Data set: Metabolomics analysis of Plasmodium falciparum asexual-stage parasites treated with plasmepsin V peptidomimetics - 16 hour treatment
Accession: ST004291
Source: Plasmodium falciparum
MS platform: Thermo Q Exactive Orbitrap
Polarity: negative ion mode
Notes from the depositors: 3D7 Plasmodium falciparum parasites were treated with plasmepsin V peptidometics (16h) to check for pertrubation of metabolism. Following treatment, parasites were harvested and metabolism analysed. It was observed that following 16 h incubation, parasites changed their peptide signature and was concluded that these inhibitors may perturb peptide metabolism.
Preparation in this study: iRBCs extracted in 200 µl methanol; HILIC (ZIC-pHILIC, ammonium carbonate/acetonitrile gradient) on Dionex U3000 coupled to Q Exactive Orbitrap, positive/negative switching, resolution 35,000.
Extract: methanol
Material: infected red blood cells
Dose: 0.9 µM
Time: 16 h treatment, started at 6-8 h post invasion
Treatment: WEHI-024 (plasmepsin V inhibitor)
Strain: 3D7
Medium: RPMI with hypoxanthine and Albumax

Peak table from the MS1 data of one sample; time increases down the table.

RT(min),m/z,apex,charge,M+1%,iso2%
2.75,716.790,1.1e5,-,-,-
2.75,825.229,1.0e5,-,-,-
2.75,188.925,9.6e4,-,-,-
2.75,648.119,9.5e4,-,-,-
2.75,122.983,8.4e4,-,-,-
2.75,758.770,8.0e4,-,-,-
2.75,724.775,6.3e4,-,-,-
2.75,1037.658,5.2e4,-,-,-
2.75,163.964,5.1e4,-,-,-
2.75,103.413,4.8e4,-,-,-
2.77,188.968,1.3e5,-,-,-
2.77,228.970,1.1e5,-,-,-
2.77,100.997,9.7e4,-,-,-
2.77,188.916,8.0e4,-,-,-
2.77,652.818,7.6e4,-,-,-
2.77,228.901,6.7e4,-,-,-
2.77,206.983,6.0e4,-,-,-
2.77,144.995,5.7e4,-,-,-
2.77,739.433,5.3e4,-,-,-
2.77,238.108,4.8e4,-,-,-
2.77,334.918,4.6e4,-,-,-
2.78,125.900,7.8e4,-,-,-
2.78,312.011,7.3e4,-,-,-
2.78,845.229,7.0e4,2,76,-
2.78,723.461,5.2e4,-,-,-
2.78,1120.633,5.0e4,-,-,-
2.78,789.787,4.9e4,-,-,-
2.80,186.972,1.1e5,-,-,-
2.80,1142.621,9.8e4,-,-,-
2.80,96.970,5.4e4,-,-,-
2.81,303.909,1.5e5,-,-,-
2.81,873.381,1.2e5,-,-,-
2.81,1015.674,5.2e4,-,-,-
2.83,641.825,8.6e4,-,-,-
2.83,739.763,7.0e4,-,-,-
2.83,144.111,6.3e4,-,-,-
2.83,1085.307,6.0e4,-,-,-
2.85,652.789,9.9e4,-,-,-
2.85,686.781,6.4e4,-,-,-
2.85,931.027,4.9e4,-,-,-
